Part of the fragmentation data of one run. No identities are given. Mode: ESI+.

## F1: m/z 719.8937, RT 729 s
Peak m/z	Intensity
150.128	2479
158.959	2520
164.923	2190
200.951	3306
218.925	2520
226.952	10000
243.938	3801
310.937	2190
313.976	2273
379.922	2644
382.963	2396
424.854	2190
430.908	3098
644.272	2769

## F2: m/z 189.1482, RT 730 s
Peak m/z	Intensity
131.954	751
134.096	10000
135.097	1951
136.109	826
148.113	788
149.119	3303
151.126	994
159.085	957
160.113	957
161.107	957
162.129	1032
173.109	1276
174.120	882
187.121	1238

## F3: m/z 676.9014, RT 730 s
Peak m/z	Intensity
134.999	1293
158.965	3489
200.954	10000
201.955	1293
226.950	7417
230.941	1659
270.975	3391
294.935	1877
336.928	6758
337.335	1635
362.938	1439
404.912	1342
430.915	1732
446.896	1366

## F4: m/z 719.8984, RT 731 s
Peak m/z	Intensity
158.964	1648
200.951	1165
226.952	10000
242.926	2087
243.929	1187
243.947	2109
336.935	1230
360.318	1780
362.926	2109
378.921	1516
411.247	1670
540.891	1516
665.859	1450
671.679	1406

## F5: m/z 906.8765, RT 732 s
Peak m/z	Intensity
226.948	6401
253.075	1107
362.924	5776
430.455	1038
430.911	10000
431.918	1903
495.864	1055
498.897	6006
500.897	1367
566.888	5518
568.893	1021
634.871	2163
635.873	1090
702.862	1609

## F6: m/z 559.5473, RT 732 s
Peak m/z	Intensity
158.964	1608
159.033	1579
209.074	1229
216.922	3743
217.920	1316
226.953	10000
349.000	1346
349.788	1229
366.914	1521
420.864	1346
425.158	1316
427.228	1316
495.381	1287
544.575	1608

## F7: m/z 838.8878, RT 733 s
Peak m/z	Intensity
158.961	614
173.081	837
174.077	512
226.950	4631
294.936	1321
362.925	5898
430.909	10000
431.918	772
432.919	837
498.896	3618
530.852	567
568.919	558
635.860	614
770.828	521

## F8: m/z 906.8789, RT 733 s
Peak m/z	Intensity
158.959	1288
226.949	5581
285.146	845
294.939	1565
362.923	6221
363.926	900
383.316	914
430.652	873
430.908	10000
431.911	1191
475.937	942
498.893	2922
566.885	2715
634.874	1302

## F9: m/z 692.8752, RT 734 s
Peak m/z	Intensity
158.961	2673
200.948	2222
208.944	1952
216.922	4355
218.919	3364
226.949	10000
265.967	2192
294.932	2942
310.929	1982
322.871	1742
331.069	1742
352.896	5884
354.050	1742
362.929	3394

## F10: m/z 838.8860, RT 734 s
Peak m/z	Intensity
158.965	2236
173.078	900
226.951	8481
227.951	930
294.939	2266
295.943	1510
362.926	3699
363.929	968
430.914	10000
431.916	755
498.897	2720
566.893	1530
702.885	881
770.833	842

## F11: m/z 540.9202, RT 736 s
Peak m/z	Intensity
129.990	2169
132.987	1229
158.960	3350
162.943	1157
197.973	1205
200.952	10000
209.082	1519
226.957	4651
263.126	1180
264.079	1494
267.958	1108
330.899	1470
481.268	1229
539.260	2217

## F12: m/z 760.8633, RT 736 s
Peak m/z	Intensity
158.965	1144
159.969	1185
200.953	1526
216.924	3413
226.952	10000
294.945	1466
336.917	1165
352.908	1827
362.927	1948
404.920	1486
420.898	2229
423.075	1245
488.888	1345
525.288	1285

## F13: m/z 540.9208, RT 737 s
Peak m/z	Intensity
136.006	1285
158.962	1953
164.137	1234
175.956	1337
197.964	1414
200.952	10000
226.951	3625
227.943	1465
251.121	1182
265.962	1646
300.310	1311
336.932	1311
338.091	1362
458.840	1260

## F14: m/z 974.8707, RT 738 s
Peak m/z	Intensity
158.965	1963
200.952	1455
226.952	10000
242.929	1732
294.941	3972
362.927	2864
430.917	8452
498.905	7300
566.894	7046
608.861	1432
634.890	3997
635.882	1732
702.865	1755
770.835	2471

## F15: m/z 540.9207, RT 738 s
Peak m/z	Intensity
107.974	1263
129.989	1412
135.008	1190
158.967	2566
175.029	930
200.953	10000
216.918	1041
226.952	2305
228.961	985
233.111	1060
310.975	948
417.401	1320
538.522	911
539.289	948

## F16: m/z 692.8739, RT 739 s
Peak m/z	Intensity
134.994	1068
200.952	1962
216.923	1262
226.952	10000
265.969	1321
270.987	1107
287.963	1107
294.938	1592
311.130	1146
311.295	1554
352.901	1709
362.928	2194
408.877	1165
430.917	1456

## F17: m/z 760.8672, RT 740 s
Peak m/z	Intensity
90.977	2185
158.964	2815
216.922	3774
217.934	2252
226.953	10000
270.983	2185
336.922	2583
352.897	7485
354.897	3875
362.934	2749
420.885	4702
423.269	1953
434.899	1920
758.665	2252

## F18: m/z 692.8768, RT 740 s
Peak m/z	Intensity
200.956	1259
216.923	4875
217.934	1505
226.952	10000
337.939	1281
352.899	2450
354.900	1281
358.851	1304
362.933	1775
404.916	1191
410.865	1416
420.906	1213
568.904	1326
690.436	1550

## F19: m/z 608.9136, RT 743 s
Peak m/z	Intensity
135.001	2013
158.962	1482
197.978	1637
198.954	1239
200.953	10000
226.953	6108
265.957	1549
270.976	1593
336.922	5308
338.875	1261
362.917	1681
367.904	1106
413.283	1261
430.909	1062

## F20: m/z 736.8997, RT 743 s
Peak m/z	Intensity
174.944	1682
226.953	10000
294.992	1398
362.932	1730
363.941	1351
430.916	2629
462.901	1375
472.905	1375
498.899	3269
502.894	1541
530.868	1398
566.899	1422
621.804	1398
734.421	1493

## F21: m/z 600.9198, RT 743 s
Peak m/z	Intensity
158.968	3152
200.948	3323
226.952	10000
263.119	1548
294.943	2465
325.207	1604
362.933	2120
389.297	1433
394.881	2092
430.917	4900
462.985	1633
480.360	1461
498.902	1661
533.287	1920

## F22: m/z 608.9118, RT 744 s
Peak m/z	Intensity
135.005	1268
143.004	668
197.979	1108
200.953	10000
223.056	814
226.953	1241
227.961	1442
265.964	1628
268.959	814
270.974	801
294.936	681
336.932	1415
420.870	1455
443.935	761

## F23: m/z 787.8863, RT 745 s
Peak m/z	Intensity
158.965	3022
226.954	10000
242.928	4861
294.944	2742
336.932	3457
378.916	2336
430.920	2180
446.903	2649
447.899	2150
472.916	1869
498.917	1963
566.894	1901
698.897	1869
762.849	1869

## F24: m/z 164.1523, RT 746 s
Peak m/z	Intensity
105.074	665
107.070	726
120.080	4788
121.087	1331
131.076	641
133.077	798
134.097	8887
135.104	10000
136.112	1718
146.099	677
148.113	3435
149.121	1523
150.121	1136
152.102	689

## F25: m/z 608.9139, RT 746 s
Peak m/z	Intensity
129.985	914
150.128	981
158.964	1218
198.963	897
200.952	10000
226.952	2605
250.142	1083
265.964	1185
270.983	1776
309.133	1049
336.928	1946
341.001	914
430.912	897
548.834	1066

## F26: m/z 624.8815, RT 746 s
Peak m/z	Intensity
158.963	1985
159.971	1593
200.952	5859
216.922	5786
226.953	10000
243.949	1863
263.130	2328
293.137	1593
299.106	1495
368.914	1348
381.295	1274
544.855	1250
622.387	1299
622.551	1299

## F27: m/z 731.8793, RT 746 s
Peak m/z	Intensity
158.963	3479
200.949	1892
226.951	10000
265.971	1722
276.946	1959
323.932	2230
336.932	3074
352.889	2634
421.902	1892
590.151	1959
624.847	1722
665.593	1993
683.648	1757
714.779	1824

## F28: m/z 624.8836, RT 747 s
Peak m/z	Intensity
158.964	1809
200.952	2389
211.092	1638
216.923	2423
218.918	3379
226.950	10000
227.951	1672
228.960	1638
243.935	1672
268.955	2491
270.914	1809
276.938	1980
370.186	1912
623.372	2184

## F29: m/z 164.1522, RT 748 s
Peak m/z	Intensity
92.048	651
120.082	909
121.085	889
122.093	1105
133.077	547
134.096	7095
135.103	10000
136.078	609
136.107	1921
146.094	609
146.123	713
148.109	2294
149.119	3647
150.124	723

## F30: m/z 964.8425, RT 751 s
Peak m/z	Intensity
158.965	3088
226.950	10000
271.981	1499
284.901	1499
362.926	3149
420.892	3149
430.912	2263
498.908	2111
541.143	2263
556.862	1957
624.841	2141
626.844	2629
633.137	1499
770.870	1591

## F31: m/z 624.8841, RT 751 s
Peak m/z	Intensity
137.059	1671
145.958	1982
158.964	2634
200.948	4731
216.922	4050
218.919	2607
219.991	1615
226.951	10000
295.156	1615
352.901	1643
353.938	2323
362.932	2125
544.861	1813
622.426	2493

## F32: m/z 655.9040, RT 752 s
Peak m/z	Intensity
158.963	1226
200.950	2052
204.130	1439
226.949	10000
294.941	1486
404.906	2029
405.900	1226
412.910	1298
430.919	2146
557.885	1250
566.896	1344
608.891	1250
652.449	1226
652.495	1344

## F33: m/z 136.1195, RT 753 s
Peak m/z	Intensity
91.053	360
93.070	478
94.062	508
106.066	1505
107.056	372
107.074	354
108.081	419
118.060	401
119.072	401
120.080	3596
121.088	10000
122.091	1801
133.960	354
134.097	1824

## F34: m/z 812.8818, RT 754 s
Peak m/z	Intensity
150.127	10000
158.964	3159
226.950	4580
294.937	1826
336.929	2842
401.945	1826
404.932	2406
471.945	1884
472.902	5708
498.901	2725
540.877	2463
566.895	2812
605.895	2174
608.888	1913

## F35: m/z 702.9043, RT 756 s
Peak m/z	Intensity
158.964	395
226.950	10000
227.958	403
278.221	229
282.148	250
294.942	1429
295.943	255
362.927	3213
363.919	331
430.912	441
431.899	242
433.046	246
498.890	369
638.895	229

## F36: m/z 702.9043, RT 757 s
Peak m/z	Intensity
99.906	330
135.007	371
158.962	2866
159.004	400
226.951	10000
227.956	1113
228.959	383
237.141	335
294.938	1925
296.951	412
362.925	3809
430.917	1006
498.934	453
502.871	353

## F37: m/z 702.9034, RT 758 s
Peak m/z	Intensity
107.967	289
158.962	769
160.975	325
226.951	10000
227.955	573
294.939	1477
356.883	258
362.927	3330
363.927	434
430.916	1533
431.914	331
633.234	289
641.585	274
699.570	268

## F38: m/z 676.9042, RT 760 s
Peak m/z	Intensity
200.952	10000
226.950	4443
228.945	1230
243.945	1327
265.962	1558
268.955	1192
270.982	1577
336.925	5117
337.919	1212
378.915	1443
381.289	1923
466.865	1019
618.400	1019
657.584	1038

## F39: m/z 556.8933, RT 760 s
Peak m/z	Intensity
158.027	1290
158.964	1340
200.954	1886
213.944	1489
216.927	2456
218.912	2333
226.951	10000
282.003	1315
286.944	1067
298.919	1365
357.188	1116
473.281	1042
513.343	1141
554.872	1514

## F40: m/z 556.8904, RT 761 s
Peak m/z	Intensity
90.975	1849
158.962	4041
207.030	2089
216.927	3938
217.089	2295
218.924	3665
226.954	10000
245.234	1747
276.930	2089
285.934	1815
298.938	1952
336.923	1884
482.922	2089
525.240	1747

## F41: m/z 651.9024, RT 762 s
Peak m/z	Intensity
140.957	957
151.039	938
158.967	2233
179.107	957
200.958	1069
226.950	10000
242.937	1050
243.943	2289
276.933	1144
282.164	957
292.238	957
301.134	1295
401.009	975
458.826	994

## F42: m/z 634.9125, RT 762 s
Peak m/z	Intensity
158.965	1786
159.957	242
161.016	224
200.954	276
226.952	10000
227.957	604
273.081	302
294.933	651
295.082	255
362.931	1260
430.920	267
535.367	224
598.874	298
611.845	272

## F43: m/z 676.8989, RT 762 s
Peak m/z	Intensity
108.956	1893
200.953	5029
226.953	4883
265.963	1804
267.128	1835
270.981	3047
294.943	2101
336.925	10000
353.269	1746
362.928	2900
404.914	6714
430.920	1716
472.903	6064
515.878	2101

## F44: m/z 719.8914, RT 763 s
Peak m/z	Intensity
200.951	2817
218.925	1625
226.950	10000
243.950	2920
294.945	2056
326.918	1649
352.906	2310
362.926	2690
381.301	1548
430.923	2690
446.903	1421
472.913	1523
540.903	1625
570.879	1447

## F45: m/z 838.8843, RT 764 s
Peak m/z	Intensity
158.965	704
226.950	5967
227.951	807
294.940	1670
362.925	9272
363.927	1046
430.914	10000
431.911	1000
498.903	3865
566.889	2455
634.881	1023
635.007	637
702.880	1068
769.578	693

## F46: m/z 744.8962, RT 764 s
Peak m/z	Intensity
132.987	2051
158.966	3750
226.949	3108
270.974	5063
336.928	2949
362.925	2595
381.299	2917
404.913	3621
441.306	2115
469.941	2212
472.902	10000
474.950	2275
509.223	2115
540.887	8110

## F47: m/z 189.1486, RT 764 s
Peak m/z	Intensity
120.080	1514
121.090	1445
134.095	10000
144.076	1055
147.104	1101
148.111	1973
149.119	5391
150.119	1675
158.941	941
160.110	1193
161.111	1238
173.119	1422
174.117	2064
175.130	1261

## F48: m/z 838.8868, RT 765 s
Peak m/z	Intensity
158.963	1120
226.951	8403
227.954	1326
294.936	1803
362.929	7090
363.933	1326
430.914	10000
431.922	1571
498.898	3293
499.906	970
500.906	1379
566.892	1995
634.878	1271
702.868	1544

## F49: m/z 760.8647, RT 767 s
Peak m/z	Intensity
158.964	2262
216.923	5547
226.952	10000
270.986	2014
284.919	2402
294.941	2297
352.900	4382
354.909	2686
362.939	2969
404.908	2827
420.886	3853
472.919	2050
598.832	1943
728.841	1943

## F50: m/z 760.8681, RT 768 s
Peak m/z	Intensity
195.102	1759
216.927	4568
226.950	10000
265.968	2407
284.908	2778
362.933	1698
378.927	1759
404.917	1914
420.329	1790
420.890	4167
430.917	3025
498.886	1914
502.868	1975
556.858	1698

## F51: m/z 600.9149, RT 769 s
Peak m/z	Intensity
158.963	3586
200.944	1780
226.951	10000
243.942	3164
294.933	2090
326.914	1412
327.012	1328
336.221	1497
362.927	4802
430.916	4519
467.166	1356
515.889	1752
527.869	1469
599.354	1610

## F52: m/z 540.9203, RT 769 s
Peak m/z	Intensity
129.989	1213
158.962	1383
197.977	1234
198.984	1340
200.951	10000
201.951	1447
226.950	2383
262.141	1575
265.961	1830
267.062	1191
352.871	1191
457.195	1277
475.290	1234
537.577	1298

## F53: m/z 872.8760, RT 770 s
Peak m/z	Intensity
158.961	1290
226.950	10000
294.941	2581
362.934	1638
422.880	1464
430.920	3921
462.872	1290
464.912	1315
530.971	1588
598.884	1910
702.871	2184
751.723	1315
822.339	1439
859.322	2109

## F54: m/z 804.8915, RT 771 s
Peak m/z	Intensity
158.961	2000
193.078	2238
226.951	10000
242.936	1898
362.925	4136
381.293	2644
430.916	2135
445.162	2068
469.910	3018
472.926	2135
498.905	3457
566.893	2440
656.034	2135
669.176	2000

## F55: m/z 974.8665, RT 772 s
Peak m/z	Intensity
90.977	1357
158.966	1920
226.954	8916
294.941	1754
362.926	6890
430.918	10000
431.923	1920
498.907	6807
530.880	1273
566.893	6514
634.884	3279
692.869	1294
702.867	4551
770.815	1482

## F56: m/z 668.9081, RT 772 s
Peak m/z	Intensity
158.963	1895
226.954	10000
226.979	1991
249.155	1318
284.906	1534
294.940	2374
362.928	3286
376.928	1462
395.160	1462
430.914	2327
432.942	2183
498.908	3286
566.897	2759
627.213	1534

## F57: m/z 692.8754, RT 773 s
Peak m/z	Intensity
158.967	3145
176.980	1371
200.956	5649
216.919	3025
218.931	1348
226.952	10000
228.957	1277
295.941	1466
340.939	1324
352.897	2742
354.888	2435
362.927	2932
379.905	1300
430.932	2175

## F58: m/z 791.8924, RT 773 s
Peak m/z	Intensity
158.965	3879
226.951	10000
340.068	1798
352.889	1609
362.932	4006
381.035	1672
430.918	2208
437.209	1987
515.914	2334
516.934	1703
566.895	1766
585.139	1672
608.853	2240
652.916	1830

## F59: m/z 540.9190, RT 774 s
Peak m/z	Intensity
135.004	1837
158.962	2467
181.077	1444
200.953	10000
226.949	2389
227.955	1417
240.982	1417
258.129	1312
265.959	1602
385.189	1602
390.055	1207
420.197	1312
498.369	1365
499.432	1234

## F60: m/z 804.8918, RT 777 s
Peak m/z	Intensity
158.961	2174
226.952	10000
273.179	2361
294.934	2795
336.937	1832
430.913	3230
431.929	2299
435.032	1522
469.904	1615
530.864	2361
566.901	2174
604.853	1522
702.860	2329
783.544	1802

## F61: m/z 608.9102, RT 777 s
Peak m/z	Intensity
107.965	725
129.993	725
135.005	687
158.963	1591
200.951	10000
226.953	1730
243.000	814
266.961	1171
268.962	687
294.944	878
323.143	725
336.925	1171
477.002	891
586.382	840

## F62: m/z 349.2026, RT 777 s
Peak m/z	Intensity
158.976	3674
216.045	6732
216.929	9590
218.044	7347
230.060	6527
232.060	8569
240.053	7142
242.061	9389
347.178	10000

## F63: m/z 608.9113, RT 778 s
Peak m/z	Intensity
135.003	718
137.094	752
200.951	10000
226.949	2817
249.172	696
265.957	1033
266.966	696
268.937	1414
268.970	1055
270.980	1426
271.278	685
336.926	2144
337.944	673
605.406	808

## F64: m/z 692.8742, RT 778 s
Peak m/z	Intensity
158.964	5547
216.920	4648
218.919	2705
226.950	10000
243.957	1803
247.084	1775
285.938	1775
294.937	1719
336.929	2197
352.893	3098
362.926	1943
430.914	2057
481.856	2057
498.911	2479

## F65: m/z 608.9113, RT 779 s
Peak m/z	Intensity
123.041	860
129.988	1357
135.006	820
158.961	1331
200.953	10000
226.951	2703
243.942	1169
270.975	1022
294.941	955
310.936	1868
336.930	1868
338.944	847
378.917	1666
448.923	833

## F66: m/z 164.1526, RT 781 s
Peak m/z	Intensity
102.094	454
120.080	1809
121.087	861
132.075	494
134.096	7920
134.118	470
135.103	10000
136.108	1116
138.089	494
146.096	486
147.099	486
148.114	1012
149.066	454
149.119	765

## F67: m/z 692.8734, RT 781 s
Peak m/z	Intensity
158.959	3118
200.952	3745
216.922	4438
218.924	3318
226.949	10000
294.939	2108
336.927	1771
352.892	3071
354.896	1547
362.921	1479
363.918	1390
404.918	1345
570.868	1525
661.596	1436

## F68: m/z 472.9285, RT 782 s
Peak m/z	Intensity
132.987	800
158.966	1070
200.952	10000
226.948	1968
265.974	640
270.972	1747
294.866	627
336.927	1021
341.168	640
345.028	750
353.179	762
359.034	615
421.856	627
471.386	640

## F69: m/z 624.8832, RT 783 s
Peak m/z	Intensity
158.965	4460
200.950	3708
216.922	2598
217.123	798
218.918	2896
224.999	1221
226.951	10000
271.186	876
285.112	1221
294.945	1002
298.916	955
336.929	955
404.932	1080
430.914	1409

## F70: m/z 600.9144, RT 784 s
Peak m/z	Intensity
90.976	911
158.965	2418
226.951	10000
227.955	1294
258.911	839
294.937	1266
336.941	939
362.186	811
362.926	5747
430.916	3401
431.922	981
498.903	1309
500.897	1110
566.881	2390

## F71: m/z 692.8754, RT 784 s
Peak m/z	Intensity
158.965	2585
200.950	2703
216.923	5103
218.919	3096
226.951	10000
294.935	3325
336.924	3765
352.895	2333
354.888	1963
362.913	1963
422.878	2125
434.897	1455
472.899	2402
690.155	1478

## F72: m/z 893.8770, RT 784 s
Peak m/z	Intensity
158.965	2815
226.951	10000
270.971	1284
295.937	1704
352.901	1555
423.198	1407
430.922	2642
540.894	1482
624.837	1678
634.885	1827
673.521	1678
744.829	1482
760.821	3186
880.769	1482

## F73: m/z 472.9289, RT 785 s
Peak m/z	Intensity
104.123	881
135.011	1046
158.964	1064
174.952	917
179.115	991
200.949	10000
209.088	1174
226.952	1376
304.905	1357
311.284	1027
354.965	1156
360.147	936
407.225	1138
470.739	1156

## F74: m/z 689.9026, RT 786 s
Peak m/z	Intensity
158.963	3630
200.952	5439
226.952	10000
336.929	1825
352.900	2566
362.927	5610
420.887	2224
430.918	4067
472.904	2015
488.875	1749
540.894	1464
608.877	2891
676.859	1578
689.910	1406

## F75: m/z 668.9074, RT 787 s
Peak m/z	Intensity
158.964	2825
226.951	10000
294.937	2062
329.168	527
362.927	3933
430.916	5469
431.918	572
437.179	536
462.878	536
498.908	2871
566.888	2815
567.902	699
634.879	1262
638.849	663

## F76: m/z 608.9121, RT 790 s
Peak m/z	Intensity
158.968	785
200.953	10000
226.951	3040
227.058	311
242.929	395
250.154	327
268.942	474
310.927	553
336.927	1501
363.930	316
376.879	437
378.913	469
404.913	358
430.954	369

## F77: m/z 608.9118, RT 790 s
Peak m/z	Intensity
158.960	1349
159.969	476
200.952	10000
201.955	627
226.950	2581
235.098	476
249.112	476
249.171	492
262.921	547
288.938	555
308.888	516
336.925	2325
378.910	667
404.902	801

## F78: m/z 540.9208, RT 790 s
Peak m/z	Intensity
132.963	564
140.142	641
158.960	1467
159.970	690
200.952	10000
201.953	991
226.949	1632
242.935	719
292.906	602
306.895	797
310.919	758
336.925	875
427.270	593
475.319	554

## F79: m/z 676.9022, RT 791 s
Peak m/z	Intensity
158.962	3186
174.943	754
200.951	10000
226.951	2771
242.926	1036
268.938	1453
270.975	969
288.915	1104
294.935	1610
336.927	6758
337.931	1036
362.927	1295
378.912	789
404.909	1295

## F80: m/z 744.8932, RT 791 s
Peak m/z	Intensity
158.965	2961
200.959	1449
226.950	4243
268.941	1511
294.936	2133
336.928	5654
362.922	3665
404.914	7451
430.917	1802
472.903	10000
474.946	1740
511.902	1366
540.886	3271
608.885	1490

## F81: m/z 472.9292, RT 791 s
Peak m/z	Intensity
174.954	6494
197.932	1992
198.956	2231
200.951	10000
213.056	2271
224.906	2191
226.951	4622
242.943	2032
258.858	2072
292.894	3386
310.934	2191
331.890	2032
349.893	1992
408.267	1992

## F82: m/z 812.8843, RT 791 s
Peak m/z	Intensity
158.964	3911
174.940	1846
200.950	5181
226.950	7822
336.930	10000
362.929	3691
404.913	3828
430.909	2314
470.879	1791
472.902	4436
512.226	1625
540.889	2673
566.890	1791
696.807	1708

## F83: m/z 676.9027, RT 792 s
Peak m/z	Intensity
158.962	2732
174.941	1063
200.950	10000
226.949	5312
262.077	1163
294.931	1366
336.926	7217
372.894	1703
378.902	1113
404.907	1163
424.896	1063
428.881	1416
472.920	1046
571.252	1282

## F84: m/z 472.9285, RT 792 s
Peak m/z	Intensity
194.945	1632
200.953	10000
216.899	1692
243.932	1632
246.940	1632
262.918	1632
266.895	1661
287.870	1603
288.925	2167
292.896	1721
306.885	1661
360.879	1692
374.914	1721
407.267	1750

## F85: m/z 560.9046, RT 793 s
Peak m/z	Intensity
158.963	1538
218.930	1351
220.933	7524
226.949	3057
238.946	1705
262.926	1393
271.897	1331
286.919	1310
288.922	10000
308.900	1331
330.862	1268
350.893	1455
418.892	3015
466.902	1331

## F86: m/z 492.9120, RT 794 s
Peak m/z	Intensity
158.966	1963
179.071	1101
220.933	10000
221.941	1138
230.924	936
238.921	1009
244.889	1174
278.911	1009
288.920	4458
308.906	1193
309.865	1156
366.895	936
401.823	1119
402.900	1009

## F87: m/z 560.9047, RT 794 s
Peak m/z	Intensity
194.962	1735
200.948	2168
220.930	6128
226.950	4163
278.902	1763
288.919	10000
289.933	1676
290.927	3208
292.869	1879
356.934	1705
371.162	1676
437.825	1849
462.846	1849
464.826	1619

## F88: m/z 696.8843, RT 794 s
Peak m/z	Intensity
158.963	4114
226.954	4294
235.131	1862
244.102	1982
288.920	10000
289.930	2822
330.912	1921
356.904	2673
368.189	1621
424.899	3604
425.922	1742
486.852	2072
488.857	1862
492.821	1832

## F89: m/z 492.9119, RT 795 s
Peak m/z	Intensity
214.911	1324
220.933	6650
222.935	1676
256.906	1378
272.925	1324
288.919	10000
304.185	1487
326.873	1621
379.890	1487
402.849	1405
428.827	1432
454.306	1324
486.861	1405
491.329	1567

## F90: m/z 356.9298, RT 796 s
Peak m/z	Intensity
106.084	1672
158.964	2145
164.898	1956
188.919	1766
202.923	1766
218.911	1862
220.935	10000
221.936	1798
238.943	2177
242.920	1862
288.918	3345
296.872	2208
308.904	1703
319.384	1830

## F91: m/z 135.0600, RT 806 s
Peak m/z	Intensity
106.065	3171
106.094	1210
107.070	1774
108.869	565
116.933	1183
116.967	1263
120.081	6719
121.088	10000

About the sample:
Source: Acropora yongei
Acquired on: maXis
Method: C18 UPLC, positive ESI, maXis Q-TOF
Material: coral tissue extract
Extract: 70% methanol
Project: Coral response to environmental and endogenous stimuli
